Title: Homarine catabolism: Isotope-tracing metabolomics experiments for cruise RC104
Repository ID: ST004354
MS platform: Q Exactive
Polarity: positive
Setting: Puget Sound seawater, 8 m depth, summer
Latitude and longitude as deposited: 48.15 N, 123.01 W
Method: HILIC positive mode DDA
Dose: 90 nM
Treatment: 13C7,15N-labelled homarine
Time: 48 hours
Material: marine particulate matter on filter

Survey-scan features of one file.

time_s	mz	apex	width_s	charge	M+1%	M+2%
603	135.1015	1.4e4	54	-	-	-
603	89.0350	1.3e4	8	-	-	-
603	760.0101	9.1e3	11	-	-	-
603	354.0885	7.7e3	23	-	-	-
605	188.0916	1.4e4	26	-	-	-
605	733.0442	1.3e4	8	-	-	-
605	159.0764	1.0e4	36	-	-	-
606	272.1336	1.3e4	19	-	-	-
606	93.0218	1.3e4	8	-	-	-
606	65.0267	1.0e4	9	-	-	-
607	183.0845	2.5e4	27	-	-	-
607	187.1440	1.6e4	116	-	-	-
607	89.0602	9.8e3	26	-	-	-
609	575.0333	1.8e4	18	-	-	-
609	256.0814	1.3e4	8	-	-	-
610	163.1156	6.9e4	9	-	-	-
610	73.5324	4.2e4	26	-	-	-
610	751.0241	1.3e4	12	-	-	-
610	62.0191	1.2e4	5	-	-	-
610	311.5482	9.7e3	9	-	-	-
611	135.0757	5.5e4	7	-	-	-
611	763.0073	3.1e4	33	-	-	-
611	165.0546	2.4e4	18	-	-	-
611	183.1604	2.0e4	61	-	-	-
611	218.1133	1.7e4	17	-	-	-
611	202.0406	1.5e4	18	-	-	-
611	142.0097	1.2e4	26	-	-	-
612	135.0176	6.4e4	10	-	-	-
612	753.0216	4.7e4	29	-	-	-
612	170.0480	3.0e4	24	-	-	-
612	61.0114	2.8e4	16	-	-	-
612	145.0009	1.4e4	9	-	-	-
613	145.0607	4.9e4	45	-	-	-
613	73.0290	4.3e4	14	-	-	-
613	120.0241	3.8e4	21	-	-	-
613	178.1225	3.0e4	44	-	-	-
613	736.0394	2.3e4	27	-	-	-
613	215.0887	2.2e4	18	-	-	-
613	574.0346	2.0e4	39	-	-	-
613	765.0042	1.6e4	22	-	-	-
615	761.0103	7.1e4	31	-	-	-
615	135.4529	3.5e4	11	-	-	-
615	88.0221	3.2e4	8	-	-	-
615	135.0674	2.9e4	18	-	-	-
615	62.0192	2.1e4	16	-	-	-
615	573.0357	1.6e4	16	-	-	-
615	126.0374	1.3e4	12	-	-	-
615	203.0431	1.2e4	30	-	-	-
616	114.0552	4.4e4	17	-	-	-
616	168.1091	2.2e4	35	-	-	-
616	107.0706	2.2e4	34	-	-	-
616	139.0421	1.9e4	7	-	-	-
616	112.0888	1.6e4	84	-	-	-
616	233.1243	1.5e4	11	-	-	-
616	65.0228	1.5e4	12	-	-	-
616	265.9293	1.3e4	18	-	-	-
617	163.0923	2.2e4	12	-	-	-
617	714.0275	1.9e4	60	-	-	-
618	164.0907	1.6e4	20	-	-	-
618	164.1168	1.4e4	12	-	-	-
618	291.9330	1.3e4	11	-	-	-
620	135.0759	7.8e4	10	-	-	-
620	179.0735	6.3e4	19	-	-	-
620	167.1057	2.6e4	25	-	-	-
620	135.0247	2.3e4	5	-	-	-
620	226.1588	1.9e4	55	-	-	-
620	383.9968	1.8e4	27	-	-	-
620	125.0196	1.6e4	25	-	-	-
620	171.9944	1.5e4	10	-	-	-
621	169.1061	3.4e4	25	-	-	-
621	84.0579	3.3e4	31	-	-	-
621	95.0494	3.0e4	39	-	-	-
621	735.0414	2.0e4	22	-	-	-
621	111.0555	1.5e4	8	-	-	-
622	718.0213	4.5e4	93	-	-	-
622	722.0153	2.8e4	67	-	-	-
622	127.0502	2.5e4	11	-	-	-
622	339.2637	1.6e4	7	-	-	-
624	576.0317	2.1e4	26	-	-	-
624	131.1179	1.5e4	44	-	-	-
624	182.9871	1.3e4	10	-	-	-
624	473.5534	1.1e4	6	-	-	-
625	262.1454	4.9e4	15	-	-	-
625	235.2132	2.2e4	19	-	-	-
625	74.0607	1.6e4	11	-	-	-
625	492.3231	1.5e4	14	-	-	-
626	100.0397	6.7e4	16	-	-	-
626	185.1283	3.5e4	19	-	-	-
626	101.0713	2.2e4	96	-	-	-
626	216.0942	1.7e4	75	-	-	-
627	716.0248	4.1e4	75	-	-	-
627	720.0186	3.5e4	68	-	-	-
627	131.0815	1.9e4	15	-	-	-
627	164.1362	1.8e4	41	-	-	-
627	247.1649	1.8e4	28	-	-	-
627	212.0739	1.7e4	6	-	-	-
627	242.2224	1.7e4	26	-	-	-
627	877.5673	1.4e4	7	-	-	-
627	110.0715	1.3e4	24	-	-	-
628	131.0701	4.8e4	14	-	-	-
628	222.1156	2.3e4	17	-	-	-
628	97.0400	1.5e4	61	-	-	-
628	165.1467	1.4e4	25	-	-	-
628	202.0406	1.3e4	35	-	-	-
628	135.0283	1.2e4	7	-	-	-
628	737.1031	1.1e4	14	-	-	-
629	158.1175	2.6e4	14	-	-	-
629	151.1310	1.7e4	101	-	-	-
631	98.0604	4.9e4	27	-	-	-
631	167.0492	1.9e4	42	-	-	-
631	184.0566	1.6e4	44	-	-	-
631	225.2071	1.3e4	13	-	-	-
632	216.0963	1.6e4	25	-	-	-
632	68.0501	1.6e4	38	-	-	-
633	220.1325	2.9e4	14	-	-	-
633	130.0499	2.7e4	28	-	-	-
633	157.1699	1.7e4	42	-	-	-
633	215.0884	1.4e4	16	-	-	-
633	188.0917	1.1e4	13	-	-	-
635	213.0983	7.2e4	31	-	-	-
635	105.0904	2.7e4	83	-	-	-
635	186.1488	1.8e4	16	-	-	-
635	147.0916	1.7e4	59	-	-	-
635	218.1133	1.3e4	21	-	-	-
635	759.0301	1.1e4	12	-	-	-
636	203.0968	5.8e4	16	-	-	-
636	141.0667	1.9e4	72	-	-	-
636	211.9776	1.1e4	12	-	-	-
636	325.9662	1.0e4	12	-	-	-
637	195.0763	4.9e4	16	-	-	-
637	166.0531	4.2e4	19	-	-	-
637	85.0289	3.8e4	17	-	-	-
637	151.0423	2.7e4	15	-	-	-
637	175.1229	1.5e4	48	-	-	-
637	69.0454	1.1e4	19	-	-	-
637	181.9986	1.1e4	12	-	-	-
637	179.0637	7.9e3	11	-	-	-
639	86.0799	3.7e4	70	-	-	-
639	163.0600	3.6e4	16	-	-	-
639	125.0710	1.5e4	40	-	-	-
639	175.1076	1.5e4	28	-	-	-
640	300.1649	7.5e4	19	1	16	-
640	97.0288	4.8e4	19	-	-	-
640	280.0580	2.2e4	20	-	-	-
640	145.0495	2.0e4	13	-	-	-
640	143.0638	1.7e4	69	-	-	-
641	93.0551	4.0e4	15	-	-	-
641	313.0530	1.9e4	21	-	-	-
641	202.0935	1.6e4	16	-	-	-
643	329.1339	3.1e4	39	-	-	-
643	127.0390	1.6e4	16	-	-	-
644	138.0219	2.4e4	16	-	-	-
644	360.5067	2.2e4	12	-	-	-
644	215.0885	1.7e4	13	-	-	-
644	274.2009	1.1e4	26	-	-	-
644	315.8797	1.0e4	12	-	-	-
647	84.0578	2.6e4	15	-	-	-
647	99.0557	1.3e4	20	-	-	-
647	162.1276	1.2e4	23	-	-	-
647	313.8826	1.1e4	14	-	-	-
648	471.5565	2.7e4	32	-	-	-
648	579.5588	2.1e4	37	-	-	-
648	258.9894	1.1e4	20	-	-	-
648	147.0763	1.1e4	19	-	-	-
648	248.1239	9.9e3	11	-	-	-
648	180.0375	9.0e3	8	-	-	-
649	819.0722	4.2e4	42	-	-	-
649	821.0700	3.9e4	33	-	-	-
649	871.5758	2.9e4	25	-	-	-
649	143.1542	2.8e4	22	-	-	-
649	178.0404	1.4e4	16	-	-	-
649	199.0074	1.1e4	14	-	-	-
650	443.0576	3.7e4	41	-	-	-
650	555.5538	3.5e4	42	-	-	-
650	140.0106	2.2e4	38	-	-	-
650	580.5587	1.7e4	30	-	-	-
650	555.5359	1.5e4	13	-	-	-
650	581.5551	1.2e4	17	-	-	-
652	879.0651	2.7e4	33	-	-	-
652	737.1030	1.9e4	32	-	-	-
652	500.0536	1.8e4	33	-	-	-
652	361.5052	1.5e4	17	-	-	-
652	215.0874	1.4e4	34	-	-	-
652	126.0775	1.2e4	15	-	-	-
652	286.0442	1.2e4	16	-	-	-
652	250.0676	1.2e4	7	-	-	-
652	365.4999	1.2e4	16	-	-	-
653	658.0657	4.5e4	46	-	-	-
653	289.1391	4.2e4	20	-	-	-
653	664.0567	2.5e4	35	-	-	-
653	717.5589	1.7e4	28	-	-	-
655	553.5567	6.5e4	28	-	-	-
655	310.5497	6.0e4	35	-	-	-
655	416.5559	4.2e4	21	-	-	-
655	394.0481	3.7e4	30	-	-	-
655	710.5690	2.6e4	27	-	-	-
655	605.5621	1.8e4	25	-	-	-
655	390.0543	1.6e4	39	-	-	-
655	163.0794	1.3e4	5	-	-	-
656	141.0003	7.6e4	106	-	-	-
656	389.0559	7.6e4	46	-	-	-
656	552.5583	5.6e4	54	-	-	-
656	662.0597	5.3e4	22	-	-	-
656	878.0672	5.0e4	44	-	-	-
656	714.5631	4.7e4	40	-	-	-
656	551.5599	4.4e4	28	-	-	-
656	711.5680	3.6e4	23	-	-	-
656	872.5750	3.5e4	23	-	-	-
656	656.0686	3.0e4	40	-	-	-
656	452.0446	2.5e4	18	-	-	-
656	611.0532	2.4e4	25	-	-	-
656	760.0270	2.0e4	57	-	-	-
656	609.0066	1.1e4	19	-	-	-
657	344.0410	7.6e4	57	-	-	-
657	603.0655	6.7e4	19	-	-	-
657	392.0512	4.5e4	24	-	-	-
657	708.0724	4.5e4	41	-	-	-
657	363.5529	3.5e4	26	-	-	-
657	160.0797	3.2e4	21	-	-	-
657	236.9864	3.0e4	54	-	-	-
657	550.5612	2.7e4	29	-	-	-
657	259.1286	2.3e4	13	-	-	-
657	124.0064	2.0e4	45	-	-	-
657	825.0633	1.7e4	43	-	-	-
657	147.0683	1.3e4	20	-	-	-
657	419.0515	1.2e4	7	-	-	-
657	441.0099	8.8e3	14	-	-	-
659	723.0515	7.7e4	69	-	-	-
659	341.0451	7.2e4	31	-	-	-
659	313.5452	6.6e4	25	-	-	-
659	289.0407	5.3e4	35	-	-	-
659	232.0436	4.0e4	43	-	-	-
659	495.0624	4.0e4	61	-	-	-
659	473.5536	3.7e4	14	-	-	-
659	314.5438	3.3e4	23	-	-	-
659	873.5736	3.2e4	35	-	-	-
659	817.0750	3.1e4	24	-	-	-
659	607.5587	2.3e4	17	-	-	-
659	505.0477	2.1e4	31	-	-	-
659	234.0407	2.1e4	64	-	-	-
659	527.5529	1.5e4	21	-	-	-
659	180.0375	1.4e4	7	-	-	-
659	415.5576	1.3e4	12	-	-	-
659	346.0381	1.1e4	14	-	-	-
660	549.0642	7.6e4	44	-	-	-
660	503.0504	6.4e4	48	-	-	-
660	713.5652	6.1e4	38	-	-	-
660	366.5485	6.0e4	30	-	-	-
660	364.5514	5.8e4	30	-	-	-
660	421.5485	5.5e4	33	1	42	-
660	712.5663	4.7e4	35	-	-	-
660	106.0421	4.2e4	77	-	-	-
660	367.5469	3.9e4	20	-	-	-
660	95.0496	3.2e4	11	-	-	-
660	470.5580	3.0e4	4	-	-	-
660	556.5526	2.5e4	21	-	-	-
660	762.0247	2.3e4	18	-	-	-
660	130.9803	1.3e4	16	-	-	-
660	445.5534	1.2e4	5	-	-	-
661	170.9576	4.9e4	39	-	-	-
661	71.0377	3.8e4	71	-	-	-
661	472.5548	3.7e4	30	-	-	-
661	610.0551	3.5e4	32	-	-	-
661	869.0800	3.4e4	28	-	-	-
661	558.0510	3.4e4	30	-	-	-
661	875.5707	3.1e4	22	-	-	-
661	548.0657	2.4e4	17	-	-	-
661	716.5612	2.4e4	42	-	-	-
661	761.0265	2.1e4	58	-	-	-
661	578.5608	1.8e4	65	-	-	-
661	325.9662	1.3e4	26	-	-	-
661	345.0024	1.1e4	11	-	-	-
662	397.0442	3.3e4	36	-	-	-
662	217.1069	2.3e4	64	-	-	-
662	602.0672	1.8e4	37	-	-	-
662	189.1233	1.8e4	33	-	-	-
662	604.5635	1.4e4	17	-	-	-
662	228.2320	1.2e4	21	-	-	-
663	660.0626	4.9e4	44	-	-	-
663	554.5551	4.5e4	37	-	-	-
663	84.0578	2.9e4	14	-	-	-
663	823.0664	2.4e4	37	-	-	-
663	199.1804	1.4e4	175	-	-	-
663	144.1382	1.4e4	37	-	-	-
663	171.0104	1.3e4	10	-	-	-
663	201.1233	1.3e4	18	-	-	-
665	741.0975	3.8e4	54	-	-	-
665	874.5722	3.8e4	27	-	-	-
665	743.0941	3.7e4	54	-	-	-
665	715.5620	3.6e4	38	-	-	-
665	185.1284	2.3e4	18	-	-	-
665	602.0167	2.2e4	20	-	-	-
665	606.5601	1.8e4	27	-	-	-
665	474.5523	1.8e4	20	-	-	-
665	125.1074	1.3e4	6	-	-	-
665	128.0707	1.2e4	17	-	-	-
665	418.0529	1.0e4	13	-	-	-
665	135.1015	1.0e4	8	-	-	-
666	174.0873	3.6e4	19	-	-	-
666	176.0916	3.6e4	37	-	-	-
666	876.5685	2.3e4	29	-	-	-
666	73.0347	1.8e4	54	-	-	-
666	245.0953	1.5e4	39	-	-	-
666	136.0215	1.4e4	35	-	-	-
666	278.1402	1.3e4	12	-	-	-
666	133.0635	1.1e4	21	-	-	-
667	164.0917	3.8e4	27	-	-	-
667	84.0578	2.5e4	24	-	-	-
667	216.0962	1.9e4	37	-	-	-
667	501.0035	1.8e4	27	-	-	-
667	212.0738	1.5e4	48	-	-	-
667	160.0967	1.4e4	21	-	-	-
669	253.1410	3.8e4	19	-	-	-
669	599.0207	2.9e4	9	-	-	-
669	95.0495	2.4e4	10	-	-	-
669	220.9607	1.6e4	64	-	-	-
669	526.5556	1.6e4	15	-	-	-
669	193.1335	1.3e4	6	-	-	-
669	250.0676	1.3e4	14	-	-	-
670	68.0502	1.4e4	7	-	-	-
670	310.0533	1.1e4	12	-	-	-
671	98.9845	6.2e4	38	-	-	-
671	204.1229	1.9e4	55	-	-	-
671	80.0501	1.6e4	47	-	-	-
671	97.0400	1.4e4	48	-	-	-
671	126.0374	1.4e4	48	-	-	-
671	130.9802	1.2e4	30	-	-	-
673	234.9894	3.4e4	40	-	-	-
673	173.0209	2.0e4	37	-	-	-
673	486.9732	8.8e3	11	-	-	-
674	103.0507	5.6e4	58	-	-	-
674	160.1079	3.7e4	8	-	-	-
674	73.0654	1.6e4	14	-	-	-
675	145.1334	6.4e4	10	-	-	-
675	169.0276	3.9e4	42	-	-	-
675	167.0864	3.6e4	21	-	-	-
675	184.9841	2.6e4	69	-	-	-
675	217.1181	2.4e4	19	-	-	-
675	147.0763	1.4e4	9	-	-	-
675	236.0737	1.4e4	27	-	-	-
675	502.0020	1.3e4	20	-	-	-
675	114.1109	1.3e4	10	-	-	-
675	145.0526	9.9e3	16	-	-	-
676	170.0095	7.4e4	69	-	-	-
676	141.1385	2.1e4	14	-	-	-
676	163.0793	1.6e4	19	-	-	-
676	103.0708	1.3e4	11	-	-	-
676	876.5682	1.3e4	15	-	-	-
676	128.1182	1.3e4	18	-	-	-
677	104.0741	6.2e4	20	-	-	-
677	180.0729	3.1e4	28	-	-	-
677	116.1071	2.9e4	20	-	-	-
678	95.0493	2.7e4	14	-	-	-
678	212.0201	1.4e4	57	-	-	-
678	135.1015	1.1e4	9	-	-	-
680	347.1445	7.0e4	29	1	18	-
680	88.0641	5.7e4	76	-	-	-
680	115.5573	3.1e4	61	-	-	-
680	215.0888	1.9e4	40	-	-	-
680	203.1389	1.8e4	16	-	-	-
680	368.4954	1.8e4	52	-	-	-
680	218.9636	1.7e4	55	-	-	-
680	98.0604	1.6e4	19	-	-	-
680	250.1283	1.6e4	32	-	-	-
680	181.9987	1.3e4	34	-	-	-
680	246.1100	1.3e4	9	-	-	-
681	151.0826	3.6e4	16	-	-	-
681	739.1008	3.2e4	62	-	-	-
681	275.1347	2.7e4	30	-	-	-
681	122.0845	2.3e4	37	-	-	-
681	206.9870	2.3e4	36	-	-	-
681	369.4937	1.5e4	8	-	-	-
681	167.0494	1.1e4	14	-	-	-
681	91.0421	1.0e4	9	-	-	-
682	167.0927	2.8e4	37	-	-	-
682	238.9836	2.3e4	68	-	-	-
682	181.1083	1.7e4	26	-	-	-
684	269.1049	3.0e4	17	-	-	-
684	93.0218	2.1e4	120	-	-	-
684	285.1441	1.6e4	16	-	-	-
684	343.0052	1.2e4	13	-	-	-
684	526.5564	1.0e4	11	-	-	-
685	131.0815	5.5e4	8	-	-	-
685	183.1603	3.8e4	12	-	-	-
685	316.0558	2.3e4	16	-	-	-
685	366.4984	2.0e4	47	-	-	-
685	361.5052	1.6e4	20	-	-	-
685	198.1275	1.3e4	10	-	-	-
685	325.9661	1.2e4	12	-	-	-
685	83.0560	1.1e4	31	-	-	-
686	170.9575	7.1e4	34	-	-	-
686	131.1179	6.0e4	9	-	-	-
686	172.0066	5.9e4	66	-	-	-
686	86.0969	5.8e4	8	-	-	-
686	94.5440	3.3e4	51	-	-	-
686	184.1121	2.3e4	32	-	-	-
686	358.5095	2.0e4	61	-	-	-
686	200.0012	2.0e4	58	-	-	-
686	202.0033	2.0e4	48	-	-	-
686	598.0222	1.9e4	18	-	-	-
